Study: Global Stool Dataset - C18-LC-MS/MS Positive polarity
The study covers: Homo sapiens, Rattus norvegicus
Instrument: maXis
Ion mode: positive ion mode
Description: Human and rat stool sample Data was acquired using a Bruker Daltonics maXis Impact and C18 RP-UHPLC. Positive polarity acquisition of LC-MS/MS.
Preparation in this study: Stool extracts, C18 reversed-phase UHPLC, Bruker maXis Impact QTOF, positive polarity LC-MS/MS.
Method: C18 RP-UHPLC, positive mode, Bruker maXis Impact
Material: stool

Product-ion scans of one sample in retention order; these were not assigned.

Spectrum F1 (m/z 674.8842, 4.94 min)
133.0859 100
177.1110 51
217.1027 31
243.1228 20
305.1559 24
349.1817 29
393.2104 28
437.2366 31
481.2618 51
525.2927 31

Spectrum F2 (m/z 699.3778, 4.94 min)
133.0858 21
136.0762 11
147.0779 9
177.1107 12
305.1589 10
437.2326 12
481.2601 12
696.8726 9
697.3738 8
699.3776 100

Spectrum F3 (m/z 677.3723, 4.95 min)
133.0876 6
166.0878 5
177.1139 5
305.1588 7
341.1499 6
437.2392 7
481.2664 7
674.3622 12
674.8649 9
677.3701 100

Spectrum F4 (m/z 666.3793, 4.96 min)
133.0867 100
166.0874 34
177.1128 49
261.1320 40
305.1592 44
349.1855 29
393.2123 32
437.2381 58
481.2651 77
525.2910 44

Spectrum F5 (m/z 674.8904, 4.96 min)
133.0866 65
166.0891 30
177.1137 33
261.1324 29
305.1576 30
341.1497 100
349.1825 34
393.2117 48
437.2419 38
481.2636 41

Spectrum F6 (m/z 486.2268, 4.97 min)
138.0924 40
168.0672 51
182.0821 47
286.1145 21
289.1190 30
345.1482 100
346.1499 17
349.1422 90
350.1466 19
484.3068 19

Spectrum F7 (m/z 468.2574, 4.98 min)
110.0731 3
156.0793 6
271.1488 6
285.1643 21
286.1681 4
343.1703 19
344.1791 100
345.1823 20
346.1851 3
468.2554 8

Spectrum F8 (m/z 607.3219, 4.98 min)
166.0888 8
341.1529 6
343.1692 13
358.1577 23
359.1658 100
360.1679 21
464.2257 15
465.2305 18
482.2366 34
483.2436 16

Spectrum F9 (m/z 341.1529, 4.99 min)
132.0840 16
137.0645 20
142.0733 14
147.0683 16
164.0730 14
171.0863 15
171.1158 14
205.0743 15
217.0753 100
341.1516 44

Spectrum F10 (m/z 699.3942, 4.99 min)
133.0891 8
177.1160 4
305.1617 4
349.1866 5
437.2386 6
481.2692 5
696.3776 16
696.8819 10
697.3839 4
699.3889 100

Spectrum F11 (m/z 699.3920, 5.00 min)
133.0881 10
177.1157 4
180.1028 4
349.1895 4
437.2440 6
481.2697 7
696.3782 12
696.8791 7
697.3784 7
699.3896 100

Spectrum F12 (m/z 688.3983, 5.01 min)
133.0881 100
177.1141 45
261.1335 41
305.1625 36
349.1880 38
373.1775 31
393.2141 43
437.2416 40
481.2703 40
525.2934 38

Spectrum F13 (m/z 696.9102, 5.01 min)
133.0877 100
177.1151 36
305.1611 32
349.1926 34
393.2141 44
437.2402 64
438.2407 26
481.2713 68
525.2995 29
569.3269 31

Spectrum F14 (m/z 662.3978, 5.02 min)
129.1041 18
157.1021 18
217.0749 19
242.1536 20
285.1582 18
341.1529 100
342.1557 58
370.2541 21
398.2461 30
497.3156 24

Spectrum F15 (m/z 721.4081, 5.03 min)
133.0884 9
177.1152 6
261.1328 4
349.1916 6
437.2421 4
481.2702 5
718.3951 7
718.8951 5
719.3932 6
721.4037 100

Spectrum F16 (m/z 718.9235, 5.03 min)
133.0886 100
155.0733 40
177.1148 95
261.1356 52
305.1615 39
349.1885 56
393.2158 62
437.2424 60
481.2700 52
569.3245 46

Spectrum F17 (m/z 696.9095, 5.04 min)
111.0444 27
133.0883 100
166.0929 26
177.1155 42
199.0992 21
305.1606 27
393.2191 21
437.2424 23
481.2685 30
525.2918 22

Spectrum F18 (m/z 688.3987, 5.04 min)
133.0876 100
136.0791 40
261.1302 53
305.1616 44
341.1509 64
349.1916 45
373.1826 51
437.2457 46
481.2663 41
525.2989 55

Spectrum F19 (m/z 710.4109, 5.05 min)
133.0891 100
177.1135 52
261.1350 42
305.1659 56
349.1881 47
393.2160 48
437.2424 60
481.2689 49
525.2967 34
569.3224 30

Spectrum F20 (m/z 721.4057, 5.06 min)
133.0883 8
177.1146 7
261.1353 6
437.2440 5
481.2712 6
525.2966 6
718.3939 6
718.8965 8
719.3969 5
721.4040 100

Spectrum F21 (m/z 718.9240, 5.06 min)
133.0887 100
177.1161 54
180.1047 30
217.1075 34
243.1267 29
349.1889 52
393.2178 50
437.2424 64
481.2700 56
525.2994 50

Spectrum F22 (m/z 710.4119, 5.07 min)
133.0887 100
177.1154 55
180.1019 34
217.1120 40
261.1366 40
349.1898 60
393.2179 35
437.2423 73
481.2686 71
525.2960 31

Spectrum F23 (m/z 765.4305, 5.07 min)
133.0873 25
166.0883 7
180.1036 6
303.1775 9
437.2421 6
519.2052 8
569.3169 9
762.4232 11
762.9267 7
765.4305 100

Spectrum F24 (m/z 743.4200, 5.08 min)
133.0892 9
177.1150 7
305.1655 5
349.1895 4
437.2421 6
481.2727 4
740.4097 9
740.9074 7
741.4120 6
743.4175 100

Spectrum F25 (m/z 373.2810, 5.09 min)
130.0672 37
143.0860 38
145.1043 38
159.1195 59
173.1360 44
181.1073 38
197.1321 39
199.1511 76
213.1679 53
355.2679 100

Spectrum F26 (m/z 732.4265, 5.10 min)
133.0884 100
177.1146 57
229.1577 28
261.1352 35
305.1609 36
349.1885 41
393.2156 54
437.2435 53
481.2697 69
525.2972 39

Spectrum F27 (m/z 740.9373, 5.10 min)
133.0883 100
136.0764 27
177.1155 56
261.1362 33
305.1618 37
349.1859 41
393.2178 31
437.2432 26
481.2718 38
482.2733 28

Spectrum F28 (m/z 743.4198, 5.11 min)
133.0888 15
177.1161 8
349.1906 5
393.2181 6
437.2478 7
481.2713 9
525.2971 5
740.4094 9
741.4175 5
743.4172 100

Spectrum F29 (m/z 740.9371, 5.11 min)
133.0884 100
177.1147 39
243.1235 37
287.1514 28
305.1617 31
349.1902 33
393.2166 39
437.2422 40
481.2708 41
525.2957 50

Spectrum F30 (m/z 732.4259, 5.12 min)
133.0879 100
155.0746 37
175.1010 41
177.1160 74
305.1599 48
349.1900 45
393.2161 67
437.2414 46
481.2693 74
525.2999 85

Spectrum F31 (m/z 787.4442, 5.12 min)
133.0888 12
177.1157 6
349.1875 9
393.2178 7
437.2421 8
462.2140 6
481.2706 9
525.2981 6
784.4459 6
787.4437 100

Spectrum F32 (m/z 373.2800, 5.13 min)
105.0710 43
119.0884 31
145.1042 42
147.1222 27
157.1070 47
159.1149 27
199.1510 41
199.1846 27
219.1773 45
355.2705 100

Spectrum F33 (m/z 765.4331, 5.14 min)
133.0884 11
136.0782 9
177.1151 5
180.1037 6
229.1588 6
481.2676 5
525.2961 6
762.4191 8
762.9284 7
765.4305 100

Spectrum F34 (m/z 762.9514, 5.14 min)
133.0883 100
136.0779 64
177.1151 40
229.1591 30
303.1745 36
349.1911 36
393.2170 33
481.2684 33
525.2974 36
569.3267 36

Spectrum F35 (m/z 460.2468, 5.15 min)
124.0776 17
129.1060 25
130.0671 23
132.0799 29
150.0615 16
159.0941 100
170.0644 55
180.1082 18
187.0870 22
201.1273 17

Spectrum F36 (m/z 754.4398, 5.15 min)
133.0894 100
155.0716 49
177.1142 62
305.1618 56
349.1900 44
393.2172 59
437.2415 78
481.2675 43
525.2948 57
569.3196 47

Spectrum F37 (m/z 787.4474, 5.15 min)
133.0883 28
155.0739 11
166.0916 11
177.1160 20
180.1034 8
243.1302 9
305.1603 10
525.3033 12
784.4403 12
787.4431 100

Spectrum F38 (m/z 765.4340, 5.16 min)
133.0882 22
177.1145 9
180.1063 6
349.1879 6
393.2152 6
437.2391 6
481.2733 6
525.3022 7
762.4179 12
765.4297 100

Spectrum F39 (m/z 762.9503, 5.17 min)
133.0888 100
136.0775 40
177.1149 33
305.1611 23
339.1285 20
349.1900 29
393.2153 34
437.2505 38
481.2692 34
525.3000 30

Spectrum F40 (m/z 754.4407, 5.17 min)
120.0835 38
133.0879 100
166.0929 28
229.1556 35
261.1354 32
349.1912 28
393.2147 31
437.2404 28
481.2664 30
525.2978 63

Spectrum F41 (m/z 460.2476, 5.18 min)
129.1048 50
130.0673 38
132.0712 47
133.0701 32
159.0954 98
166.0909 30
170.0621 100
180.1033 46
225.1395 29
359.1732 37

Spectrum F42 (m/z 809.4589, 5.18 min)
133.0875 32
177.1150 24
180.1036 11
221.1372 11
229.1560 12
349.1910 11
481.2712 10
569.3227 12
806.9496 11
809.4572 100

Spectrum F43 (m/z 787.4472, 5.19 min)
133.0883 11
177.1146 7
217.1237 8
349.1877 6
393.2155 6
437.2453 6
481.2693 10
784.4363 13
784.9412 5
787.4464 100

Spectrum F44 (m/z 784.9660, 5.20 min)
133.0884 100
177.1147 46
303.1776 18
305.1635 17
349.1920 25
393.2167 32
437.2439 31
481.2705 21
525.2932 24
569.3224 15

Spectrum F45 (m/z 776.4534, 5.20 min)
133.0884 100
157.1018 26
177.1148 47
261.1389 24
305.1628 26
393.2140 40
437.2414 41
481.2704 36
525.2975 46
569.3304 29

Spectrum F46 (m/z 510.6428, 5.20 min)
120.0832 36
123.0868 39
133.0879 100
141.0672 41
166.0897 31
177.1130 40
180.1036 41
229.1560 32
283.1002 30
491.2703 34

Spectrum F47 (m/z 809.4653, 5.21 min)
133.0878 16
155.0737 12
177.1134 10
180.1036 6
437.2431 7
481.2690 7
570.3304 6
806.4470 8
806.9510 8
809.4584 100

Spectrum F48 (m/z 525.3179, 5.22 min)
111.0482 45
120.0845 80
133.0893 94
136.0787 46
177.1176 43
211.1463 50
229.1583 49
233.1691 100
261.1633 48
481.2679 41

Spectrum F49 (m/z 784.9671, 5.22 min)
133.0885 100
137.0625 36
177.1143 84
199.1043 27
217.1227 28
229.1607 30
393.2170 35
481.2752 29
525.2971 33
569.3264 32

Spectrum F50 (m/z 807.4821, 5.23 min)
133.0882 100
177.0971 43
177.1147 82
221.1420 47
261.1360 45
349.1893 96
393.2213 58
437.2426 91
481.2726 57
569.3276 74

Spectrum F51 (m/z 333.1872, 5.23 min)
213.1049 21
228.1288 27
241.1392 23
243.1524 70
245.1335 84
246.1416 30
257.1705 100
260.1589 32
301.1603 34
302.1660 34

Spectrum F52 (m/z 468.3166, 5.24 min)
109.1032 4
110.0740 44
111.0757 4
155.1099 4
156.0804 37
157.0830 4
422.3102 28
423.3102 12
424.3205 5
468.3165 100

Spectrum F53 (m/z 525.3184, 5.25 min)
120.0834 82
133.0883 100
136.0790 48
166.0880 34
177.1139 43
180.1060 64
229.1603 37
233.1709 57
261.1645 45
525.3188 39

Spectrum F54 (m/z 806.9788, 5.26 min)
133.0885 100
177.1146 91
221.1417 29
229.1566 42
305.1625 32
393.2189 34
437.2442 44
481.2744 61
525.2989 29
613.3503 29

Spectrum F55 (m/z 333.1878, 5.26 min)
227.1218 56
241.1390 28
243.1523 80
245.1321 71
257.1315 31
257.1708 100
258.1722 27
287.1449 32
301.1616 52
302.1654 62

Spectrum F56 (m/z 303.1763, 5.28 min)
103.0544 16
106.0686 16
124.0766 21
135.1198 16
180.1060 100
181.1046 29
214.1845 16
229.1402 17
257.1337 39
258.1363 21

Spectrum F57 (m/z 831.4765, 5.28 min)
133.0887 21
177.1153 11
261.1356 8
349.1915 6
481.2739 11
525.2952 6
569.3273 11
828.4724 6
828.9748 13
831.4738 100

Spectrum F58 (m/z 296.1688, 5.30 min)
96.0817 26
110.0624 60
124.0784 67
125.0834 23
136.0799 36
164.0737 29
211.1272 58
225.1428 36
269.1331 27
285.1646 100

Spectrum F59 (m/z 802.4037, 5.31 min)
228.1391 20
229.1227 16
246.1492 30
256.1521 22
274.1243 22
284.1445 48
301.1727 15
412.2049 38
529.2867 100
530.2917 29

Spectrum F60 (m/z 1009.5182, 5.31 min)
186.0908 48
263.1429 67
350.1779 62
561.2776 46
591.3278 77
592.3353 37
660.3502 80
747.3795 100
748.3798 40
1009.5195 86

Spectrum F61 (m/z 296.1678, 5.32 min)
110.0622 60
124.0781 100
125.0855 37
136.0779 59
164.0732 58
211.1271 60
225.1412 48
269.1340 27
283.1483 28
285.1644 89

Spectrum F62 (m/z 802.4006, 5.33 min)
229.1199 31
246.1484 46
256.1460 52
274.1229 33
284.1435 68
343.1697 22
371.1728 24
412.2040 51
529.2846 100
530.2878 58

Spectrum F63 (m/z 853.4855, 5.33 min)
133.0876 61
155.0737 16
177.1136 25
180.1020 13
211.1476 11
525.2993 18
569.3224 11
591.3209 11
850.9849 14
853.4873 100

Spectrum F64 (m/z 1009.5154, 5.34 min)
186.0920 27
263.1425 31
343.1724 28
350.1780 40
561.2748 21
591.3295 100
592.3318 35
660.3458 40
747.3830 34
1009.5084 48

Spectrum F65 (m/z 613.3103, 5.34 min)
124.0782 9
180.1066 9
313.1564 13
321.1599 11
325.1569 21
343.1692 21
365.1534 100
366.1568 28
490.2424 29
613.3082 48

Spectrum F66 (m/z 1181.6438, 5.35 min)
343.1700 11
344.1729 3
467.2465 2
591.3267 100
592.3287 39
593.3319 8

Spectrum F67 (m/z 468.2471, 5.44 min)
110.0704 35
141.0644 49
156.0746 30
166.0850 35
179.0947 37
180.1017 100
289.1463 32
376.1616 27
422.2996 44
466.2864 56

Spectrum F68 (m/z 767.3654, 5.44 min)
124.0749 8
133.0855 10
177.1102 7
180.1010 74
181.1041 11
303.1688 100
304.1700 13
339.1171 69
340.1211 14
464.1992 20

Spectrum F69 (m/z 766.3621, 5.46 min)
133.0845 11
177.1140 5
180.1015 100
181.1024 8
303.1687 53
304.1725 14
339.1165 48
340.1182 8
464.1997 10
465.1999 6

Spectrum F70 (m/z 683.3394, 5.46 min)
136.0732 11
180.1001 10
215.1407 7
249.1580 8
435.1882 100
436.1924 35
437.1967 11
558.2601 8
559.2603 8
683.3398 35

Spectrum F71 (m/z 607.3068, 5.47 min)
124.0769 25
180.1011 100
181.1022 22
301.1523 30
303.1675 63
304.1719 20
315.1318 49
343.1581 20
480.2086 18
482.2273 19

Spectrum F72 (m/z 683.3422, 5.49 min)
215.1376 4
343.1643 4
435.1897 100
436.1939 33
437.2002 5
438.1983 4
486.2386 5
559.2655 9
560.2689 3
683.3423 39

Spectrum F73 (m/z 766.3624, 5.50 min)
180.1011 100
181.1009 24
301.1533 14
303.1693 85
304.1733 24
339.1186 63
340.1230 14
425.1768 15
464.2043 15
522.2228 15

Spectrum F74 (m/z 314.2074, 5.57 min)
110.0961 14
112.1126 30
141.1028 19
155.1179 84
158.1150 19
197.1640 100
223.1806 72
224.1852 14
243.1702 26
269.1817 30

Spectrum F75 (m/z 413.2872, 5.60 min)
138.0914 23
166.0861 53
245.1265 64
286.1258 38
287.1385 100
288.1259 79
290.1040 33
305.1474 22
343.1669 27
413.2868 76

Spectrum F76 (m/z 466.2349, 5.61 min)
124.0753 5
164.0688 4
180.1017 6
299.1386 12
301.1548 4
344.1633 3
345.1441 100
346.1461 4
406.2110 3
466.2328 13

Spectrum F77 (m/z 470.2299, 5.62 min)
164.0693 4
166.0850 3
284.1274 3
317.1507 3
327.1320 3
345.1452 100
346.1476 20
347.1061 40
347.1497 5
348.1116 5

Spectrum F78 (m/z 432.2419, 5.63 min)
130.0671 16
158.0311 17
180.1018 100
181.1056 20
276.1227 16
293.2149 15
316.1586 20
326.1224 26
343.1711 16
414.2318 30

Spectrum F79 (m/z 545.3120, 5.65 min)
189.0553 31
271.1447 21
274.1440 100
297.1581 18
298.1664 18
419.2229 22
420.2296 19
421.2364 61
422.2414 22
545.3135 21

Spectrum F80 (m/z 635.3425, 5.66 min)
180.1016 21
337.1183 22
386.1822 24
387.1923 100
388.1930 43
462.2066 21
464.2173 39
465.2227 44
466.2323 26
510.2571 23

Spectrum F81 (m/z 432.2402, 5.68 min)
180.1032 100
204.1048 64
255.1764 38
270.1513 45
276.1269 42
303.1683 45
307.1282 64
316.1616 44
343.1643 69
368.2297 50

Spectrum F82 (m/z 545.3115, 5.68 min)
189.0552 36
271.1424 53
274.1448 82
297.1594 24
419.2201 79
420.2253 30
421.2343 100
422.2411 38
543.3055 25
545.3172 25

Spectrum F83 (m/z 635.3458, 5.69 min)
166.0863 15
180.1016 12
299.1407 13
325.1192 13
337.1162 16
387.1905 100
388.1959 24
464.2183 28
465.2228 20
510.2596 19

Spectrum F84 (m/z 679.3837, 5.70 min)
120.0811 19
136.0761 25
166.0852 28
177.1025 42
205.0978 85
215.1380 25
241.1217 17
263.1384 89
264.1423 40
304.1652 100

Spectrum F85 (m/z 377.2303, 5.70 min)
123.0572 13
135.1176 14
157.1000 16
173.1337 19
180.1027 13
219.1374 19
237.1475 15
255.1600 21
375.1889 22
377.2317 100

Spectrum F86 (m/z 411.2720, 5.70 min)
175.1087 16
180.1027 15
243.1499 16
244.1218 18
245.1290 52
258.1339 18
287.1387 76
288.1242 72
343.1667 20
411.2711 100

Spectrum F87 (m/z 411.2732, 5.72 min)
109.0676 16
131.0854 24
166.0865 25
245.1292 21
287.1381 66
288.1246 52
305.1461 18
343.1673 49
351.2522 20
411.2738 100

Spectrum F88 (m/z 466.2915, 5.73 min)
110.0724 9
156.0773 12
166.0879 4
180.1043 9
281.1237 5
301.1558 4
345.1458 100
402.2733 6
420.2856 7
466.2910 24

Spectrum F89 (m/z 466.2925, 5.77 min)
110.0702 12
141.0695 13
156.0793 18
157.0614 11
159.1164 11
180.1037 20
345.1458 100
420.2841 15
429.2634 25
466.2958 27

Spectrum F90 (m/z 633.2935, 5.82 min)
166.0875 47
180.0997 36
299.1426 98
327.1357 46
329.1488 92
343.1314 53
343.1695 53
345.1446 86
464.2209 36
631.2785 100

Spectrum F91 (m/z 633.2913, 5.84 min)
166.0869 37
202.0872 34
203.0887 28
299.1389 52
300.1468 36
329.1477 100
343.1312 66
345.1428 37
464.2243 34
631.2820 80

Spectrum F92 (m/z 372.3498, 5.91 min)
130.0622 2
184.2072 3
185.1356 3
200.2007 3
202.2173 5
216.1980 12
246.1120 2
334.2729 3
353.2465 4
372.3494 100

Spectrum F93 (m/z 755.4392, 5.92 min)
136.0763 80
201.1249 62
233.1623 34
261.1586 35
283.1446 54
311.1402 34
364.1889 100
365.1920 29
424.2270 34
511.2578 27

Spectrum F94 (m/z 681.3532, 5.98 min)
180.1041 32
192.1039 68
208.0986 50
266.1048 93
301.1540 54
343.1663 100
344.1711 41
383.1628 41
391.1852 40
556.2651 33

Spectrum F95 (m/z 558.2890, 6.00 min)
162.1141 100
163.1184 9
164.1176 5
166.0870 7
180.1022 13
270.1351 6
301.1612 5
310.1820 5
343.1643 7
500.2079 5

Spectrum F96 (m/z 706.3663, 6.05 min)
296.1271 3
303.1708 2
343.1751 2
456.2540 4
458.2113 100
459.2153 37
460.2169 9
582.2900 7
583.2912 3
706.3668 53

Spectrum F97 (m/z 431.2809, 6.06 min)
144.0462 100
146.0287 32
148.0766 26
166.0867 33
309.1253 26
309.2617 31
337.2556 31
355.2668 42
414.3386 36
431.2811 34

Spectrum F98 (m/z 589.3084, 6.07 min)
346.1945 15
348.2109 24
392.2005 14
406.2158 22
421.2391 18
464.2229 100
465.2288 74
466.2366 49
467.2431 20
589.3079 18

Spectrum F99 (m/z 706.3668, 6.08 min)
296.1285 3
385.1822 3
456.2509 6
458.2116 100
459.2159 37
460.2206 7
509.2573 3
582.2885 9
583.2955 5
706.3667 64

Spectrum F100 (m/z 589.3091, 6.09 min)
346.1957 13
348.2106 24
392.2014 13
406.2169 19
421.2400 19
464.2233 100
465.2290 78
466.2355 33
467.2415 10
589.3083 23
